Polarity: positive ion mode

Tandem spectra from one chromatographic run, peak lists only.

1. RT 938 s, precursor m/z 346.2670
peak|Product m/z|height (%)
1|109.0146|3
2|117.0652|1
3|136.0276|3
4|148.0279|3
5|149.0349|39
6|150.0390|9
7|151.0308|1
8|151.0485|1
9|162.0429|23
10|163.0469|6
11|164.0390|1
12|176.0591|2
13|177.0639|1
14|210.0189|1
15|268.0726|1
16|346.2664|100

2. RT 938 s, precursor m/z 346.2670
peak|Product m/z|height (%)
1|79.0565|1
2|109.0166|5
3|136.0269|3
4|148.0282|2
5|149.0340|39
6|150.0428|6
7|151.0330|1
8|151.0511|1
9|162.0426|20
10|163.0459|5
11|164.0295|1
12|175.0430|1
13|176.0556|3
14|186.0158|1
15|190.0763|1
16|210.0131|1
17|232.1208|1
18|243.7833|1
19|246.1344|1
20|274.1783|1
21|344.2406|1
22|346.2649|100

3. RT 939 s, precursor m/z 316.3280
peak|Product m/z|height (%)
1|70.0690|16
2|71.0919|4
3|83.0891|4
4|85.1057|9
5|88.0837|100
6|89.0333|6
7|102.0941|13
8|106.0898|81
9|107.0885|8
10|112.1204|5
11|115.9638|5
12|117.9222|4
13|124.0881|4
14|124.9609|9
15|132.0885|4
16|200.1050|4
17|213.1186|4
18|223.0975|4
19|226.2602|5
20|236.1111|4
21|272.3093|4
22|298.3282|4
23|299.3155|4
24|316.3307|75

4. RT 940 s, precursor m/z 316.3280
peak|Product m/z|height (%)
1|70.0684|41
2|70.0919|5
3|71.0716|5
4|88.0781|49
5|88.0850|22
6|89.0830|8
7|97.0712|6
8|99.1214|6
9|100.0824|15
10|102.0944|6
11|102.1043|6
12|103.0988|6
13|105.0696|14
14|106.0895|100
15|107.0935|5
16|143.0024|7
17|161.0210|6
18|174.0663|10
19|208.0782|5
20|237.1258|6
21|278.0033|6
22|286.2857|5
23|298.3164|20
24|299.3225|11
25|316.3279|60

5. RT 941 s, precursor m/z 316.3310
peak|Product m/z|height (%)
1|70.0687|61
2|71.0741|5
3|84.9983|6
4|88.0795|100
5|89.0852|7
6|95.0882|5
7|102.1048|6
8|106.0901|40
9|108.0861|7
10|108.9043|9
11|109.1013|8
12|119.9325|7
13|125.9744|5
14|128.1453|6
15|133.1050|5
16|213.1248|6
17|221.0006|10
18|237.1250|13
19|251.1361|8
20|298.3063|27
21|299.3210|10
22|316.3321|73

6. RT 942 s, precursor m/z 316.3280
peak|Product m/z|height (%)
1|70.0701|27
2|88.0795|100
3|91.0605|7
4|102.0921|3
5|106.0899|58
6|108.9106|4
7|124.9658|4
8|146.0780|3
9|160.9088|5
10|189.0433|3
11|237.1158|3
12|240.0274|3
13|254.3031|9
14|274.2187|4
15|278.1457|5
16|291.1176|3
17|298.3152|17
18|316.3326|28

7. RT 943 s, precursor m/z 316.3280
peak|Product m/z|height (%)
1|60.0857|5
2|70.0734|16
3|71.0912|10
4|72.0817|10
5|79.0526|8
6|86.8960|7
7|88.0795|90
8|91.0566|7
9|102.0914|5
10|102.0984|5
11|106.0912|100
12|107.0876|7
13|124.0889|5
14|136.9120|5
15|156.1500|5
16|213.1253|5
17|221.0801|5
18|237.1225|12
19|272.2947|11
20|298.3125|5
21|299.3258|11
22|300.2452|15
23|316.3326|73

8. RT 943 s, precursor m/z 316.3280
peak|Product m/z|height (%)
1|68.0564|6
2|70.0679|49
3|71.0872|6
4|85.1055|20
5|88.0802|100
6|89.0855|7
7|98.0635|6
8|101.0515|6
9|102.0934|20
10|106.0903|46
11|118.0679|7
12|155.0394|5
13|161.0962|25
14|173.0902|8
15|179.1617|5
16|182.1461|5
17|185.1274|5
18|191.0890|7
19|194.0928|6
20|244.2609|11
21|272.2960|5
22|273.3187|13
23|275.9514|8
24|278.1511|5
25|297.3214|10
26|298.3092|16
27|299.3264|6
28|316.3304|52

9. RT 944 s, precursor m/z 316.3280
peak|Product m/z|height (%)
1|67.0566|6
2|70.0693|49
3|71.0869|10
4|85.1046|20
5|88.0239|6
6|88.0787|71
7|101.0836|6
8|102.0944|5
9|106.0908|100
10|111.9260|6
11|116.9148|8
12|118.9658|18
13|119.9131|7
14|124.9696|8
15|126.9631|7
16|177.1344|8
17|201.0543|7
18|213.1217|16
19|254.2843|12
20|255.2949|6
21|270.0892|6
22|272.3152|7
23|275.7480|10
24|278.1557|13
25|290.1728|5
26|298.3177|26
27|302.1362|6
28|316.3282|65

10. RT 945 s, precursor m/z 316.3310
peak|Product m/z|height (%)
1|70.0686|24
2|71.0891|6
3|74.1008|5
4|85.1110|5
5|88.0794|100
6|89.0845|7
7|91.0576|6
8|102.0923|27
9|106.0900|56
10|107.0953|6
11|115.9636|10
12|120.0785|6
13|149.0460|5
14|192.9983|6
15|193.9861|6
16|208.1209|12
17|220.2144|7
18|228.2876|6
19|236.1179|8
20|298.3197|26
21|299.3144|24
22|310.8399|7
23|316.3304|65

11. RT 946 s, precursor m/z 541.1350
peak|Product m/z|height (%)
1|283.0570|1
2|541.1342|100

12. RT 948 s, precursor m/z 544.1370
peak|Product m/z|height (%)
1|543.1343|100
2|543.2006|1
3|544.1332|60

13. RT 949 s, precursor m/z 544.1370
peak|Product m/z|height (%)
1|543.1333|100
2|543.2038|1
3|544.1335|62

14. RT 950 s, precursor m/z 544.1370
peak|Product m/z|height (%)
1|543.1334|100
2|544.1331|62

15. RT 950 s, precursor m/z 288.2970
peak|Product m/z|height (%)
1|57.0740|3
2|65.0438|6
3|69.0664|3
4|70.0694|35
5|85.1066|3
6|86.0584|3
7|86.0691|5
8|88.0796|100
9|90.0725|8
10|102.0951|13
11|106.0920|68
12|107.0915|6
13|107.1413|6
14|121.9136|3
15|148.0870|3
16|150.0776|3
17|165.0337|4
18|176.1471|3
19|178.9688|6
20|179.0162|3
21|180.9852|3
22|195.0110|3
23|203.0125|9
24|205.0325|3
25|207.0008|7
26|222.9413|3
27|226.2685|3
28|244.2758|5
29|248.9946|13
30|250.0019|6
31|250.9448|3
32|250.9819|13
33|251.0453|4
34|251.0940|6
35|270.2812|11
36|288.2966|68

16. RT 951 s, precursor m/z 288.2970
peak|Product m/z|height (%)
1|57.0769|3
2|70.0691|32
3|71.0723|7
4|71.0866|3
5|75.0298|6
6|86.0662|4
7|87.9450|3
8|88.0802|100
9|100.0781|4
10|102.0938|9
11|106.0905|73
12|107.0943|5
13|129.1241|3
14|148.0901|4
15|150.0659|3
16|158.9894|4
17|163.1114|6
18|164.0611|3
19|194.9993|3
20|201.9944|3
21|203.0072|6
22|204.9885|3
23|205.0218|6
24|205.1912|7
25|220.9662|3
26|226.2685|3
27|232.9620|3
28|242.2571|4
29|248.9942|21
30|250.9961|3
31|267.0066|6
32|270.2745|5
33|270.3004|4
34|272.9507|8
35|275.1302|6
36|288.2986|48

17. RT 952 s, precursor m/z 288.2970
peak|Product m/z|height (%)
1|68.0579|4
2|70.0678|54
3|71.0744|6
4|71.0909|11
5|85.1098|12
6|88.0798|100
7|102.0912|10
8|103.0970|5
9|106.0897|76
10|107.0935|8
11|121.0712|4
12|121.0901|5
13|125.0802|5
14|130.9730|6
15|133.0124|4
16|151.1280|4
17|154.0745|4
18|160.1120|4
19|163.0803|6
20|176.9940|4
21|179.0029|4
22|191.1250|5
23|201.9871|8
24|203.0082|11
25|204.0157|5
26|205.0266|13
27|222.9529|4
28|239.2605|4
29|248.9945|26
30|249.9801|12
31|250.0008|6
32|250.9653|14
33|252.9788|5
34|270.2918|22
35|271.3029|5
36|288.2969|39

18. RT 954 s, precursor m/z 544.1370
peak|Product m/z|height (%)
1|543.1329|100
2|543.1956|1
3|544.1332|61

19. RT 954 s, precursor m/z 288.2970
peak|Product m/z|height (%)
1|70.0629|8
2|70.0680|6
3|70.0725|10
4|88.0804|100
5|89.0766|13
6|102.0952|6
7|106.0899|43
8|107.0879|2
9|107.0962|2
10|108.0991|3
11|146.0461|2
12|148.0933|3
13|149.0898|2
14|154.1668|2
15|162.9053|2
16|163.0239|2
17|179.0279|4
18|185.1097|3
19|197.0117|2
20|203.0088|3
21|205.0288|7
22|205.1149|2
23|226.2539|2
24|240.0168|3
25|244.2552|2
26|244.2680|3
27|248.9932|11
28|249.0077|2
29|249.1498|6
30|250.9901|2
31|270.2820|2
32|288.2982|28

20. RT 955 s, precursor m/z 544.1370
peak|Product m/z|height (%)
1|543.1322|100
2|544.1332|61

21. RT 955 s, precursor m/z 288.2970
peak|Product m/z|height (%)
1|67.0596|2
2|70.0686|14
3|71.0706|5
4|71.0899|9
5|85.1068|2
6|86.0633|2
7|87.0491|2
8|88.0796|100
9|89.0864|5
10|91.0581|6
11|101.9560|2
12|102.0949|10
13|105.0788|2
14|106.0902|67
15|108.0787|3
16|123.0790|2
17|124.0894|2
18|144.1825|2
19|167.0860|2
20|176.9883|5
21|203.0114|2
22|204.1683|2
23|205.0230|8
24|210.9900|5
25|226.2627|4
26|232.1201|2
27|248.9959|12
28|249.9896|2
29|250.0377|4
30|270.2933|13
31|288.3005|28

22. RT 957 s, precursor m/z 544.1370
peak|Product m/z|height (%)
1|543.0773|1
2|543.1334|100
3|544.1335|62

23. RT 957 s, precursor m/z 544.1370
peak|Product m/z|height (%)
1|95.0835|1
2|544.1332|100

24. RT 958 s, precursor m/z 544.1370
peak|Product m/z|height (%)
1|369.7697|1
2|374.4109|1
3|413.7663|1
4|544.1332|100

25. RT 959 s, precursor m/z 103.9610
peak|Product m/z|height (%)
1|65.0449|17
2|78.0351|36
3|80.0520|76
4|92.0508|48
5|93.0575|100

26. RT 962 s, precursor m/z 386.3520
peak|Product m/z|height (%)
1|174.1001|1
2|216.1468|1
3|230.1596|1
4|231.1671|1
5|244.1759|2
6|245.1821|1
7|258.1940|2
8|286.2293|1
9|356.3033|5
10|357.3072|2
11|370.3203|45
12|371.3229|13
13|372.3306|2
14|386.3518|100

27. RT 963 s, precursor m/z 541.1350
peak|Product m/z|height (%)
1|541.1349|100
2|541.3714|1

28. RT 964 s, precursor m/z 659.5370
peak|Product m/z|height (%)
1|319.2339|1
2|320.2354|1
3|321.2395|1
4|321.2582|1
5|339.2961|2
6|361.2980|1
7|377.2765|1
8|475.3530|1
9|591.4137|1
10|659.5364|100

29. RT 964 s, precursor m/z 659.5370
peak|Product m/z|height (%)
1|83.0529|1
2|319.2238|1
3|321.2464|2
4|339.3005|2
5|377.2644|1
6|533.7187|1
7|659.5367|100

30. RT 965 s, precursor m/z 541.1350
peak|Product m/z|height (%)
1|107.0902|1
2|135.1248|3
3|247.1503|1
4|270.2881|1
5|337.3171|1
6|385.0123|1
7|531.8486|2
8|541.1356|100

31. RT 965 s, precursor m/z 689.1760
peak|Product m/z|height (%)
1|689.1713|100
2|689.2408|1

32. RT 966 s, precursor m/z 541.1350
peak|Product m/z|height (%)
1|214.1601|1
2|238.9796|1
3|240.2399|1
4|270.2779|1
5|289.9123|1
6|367.3456|1
7|392.1030|1
8|405.2359|2
9|480.0431|1
10|513.6523|1
11|529.5983|1
12|531.8458|1
13|541.1332|100

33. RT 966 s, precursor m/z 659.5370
peak|Product m/z|height (%)
1|247.2606|1
2|265.2457|1
3|287.1080|1
4|319.2379|1
5|321.2426|5
6|321.3098|1
7|322.2479|1
8|339.3018|2
9|340.3066|1
10|361.2818|1
11|377.2684|2
12|561.4999|1
13|601.8691|1
14|631.6472|1
15|641.5610|1
16|659.5373|100

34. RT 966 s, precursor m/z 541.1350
peak|Product m/z|height (%)
1|134.0591|1
2|203.0723|1
3|237.1112|1
4|246.1962|1
5|255.2443|1
6|259.1723|1
7|266.1044|2
8|307.7500|1
9|323.9112|1
10|341.2888|1
11|377.2057|1
12|384.3247|1
13|448.1014|1
14|461.2999|2
15|498.5085|1
16|508.8653|1
17|526.9680|1
18|530.9262|1
19|533.7855|1
20|534.2377|1
21|541.1351|100

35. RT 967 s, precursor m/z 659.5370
peak|Product m/z|height (%)
1|95.0864|1
2|109.1065|1
3|163.1521|1
4|237.1852|1
5|319.2372|1
6|320.2342|1
7|321.2491|7
8|322.2439|1
9|337.2816|1
10|339.2932|1
11|340.3071|1
12|345.1179|1
13|376.2621|1
14|377.2805|1
15|539.4075|2
16|553.3914|1
17|561.9097|1
18|611.0168|1
19|656.2451|1
20|659.5357|100

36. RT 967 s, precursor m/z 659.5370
peak|Product m/z|height (%)
1|95.0879|1
2|149.1420|1
3|303.2302|1
4|321.2505|9
5|321.3332|1
6|322.2544|1
7|339.3013|5
8|340.3067|1
9|377.2786|4
10|420.0244|1
11|467.3530|1
12|508.1566|1
13|532.6812|1
14|563.8844|1
15|638.1568|1
16|640.5043|1
17|657.5195|1
18|659.5377|100

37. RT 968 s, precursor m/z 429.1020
peak|Product m/z|height (%)
1|73.0497|60
2|74.0555|7
3|80.0623|6
4|95.0899|7
5|96.0922|6
6|105.0752|13
7|108.0451|11
8|116.0734|6
9|133.1067|21
10|142.8834|7
11|143.9887|6
12|147.0709|100
13|148.0744|13
14|149.0490|56
15|150.0388|38
16|150.0581|12
17|151.0311|7
18|151.0465|12
19|151.1155|7
20|162.1377|7
21|163.0880|7
22|175.9764|6
23|180.9903|11
24|183.1860|13
25|191.0145|8
26|207.7619|7
27|210.9914|15
28|217.1838|8
29|225.0503|11
30|252.9421|12
31|292.9843|9
32|309.9792|8
33|324.9933|29
34|341.0352|12
35|376.0772|23
36|390.0982|9

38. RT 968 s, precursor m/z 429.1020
peak|Product m/z|height (%)
1|73.0510|35
2|74.0520|5
3|83.0915|7
4|95.0913|7
5|121.1019|7
6|131.0365|12
7|135.0360|11
8|141.9868|11
9|147.0708|100
10|148.0705|10
11|149.0486|33
12|149.0700|14
13|149.0818|5
14|150.0527|16
15|166.1711|7
16|167.1510|8
17|191.0111|5
18|196.0125|8
19|207.0362|15
20|208.0397|6
21|225.0842|5
22|227.0739|6
23|248.9989|6
24|252.9590|8
25|264.9848|9
26|271.9589|5
27|274.0856|5
28|297.0668|5
29|324.9974|20
30|341.0316|9
31|342.0093|7
32|350.0931|5
33|397.3013|8
34|404.1119|7
35|414.3051|10
36|418.9330|8

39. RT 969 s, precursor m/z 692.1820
peak|Product m/z|height (%)
1|690.1700|3
2|692.1727|100

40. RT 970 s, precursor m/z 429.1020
peak|Product m/z|height (%)
1|73.0504|27
2|75.0471|11
3|86.0677|6
4|91.0594|6
5|95.0894|13
6|105.0769|7
7|111.0810|7
8|133.1054|6
9|147.0718|100
10|147.1039|6
11|147.1205|6
12|148.0678|10
13|149.0555|43
14|150.0531|8
15|172.0679|6
16|191.0003|9
17|206.0162|7
18|207.0338|11
19|209.0193|19
20|215.0694|7
21|251.9725|7
22|275.9713|6
23|280.9341|6
24|291.0035|6
25|294.0041|7
26|305.1288|6
27|305.9880|6
28|324.9941|39
29|325.9915|12
30|340.3652|15
31|343.0315|22
32|343.2274|7
33|356.8568|7
34|377.0848|9
35|406.1149|6
36|421.2486|6
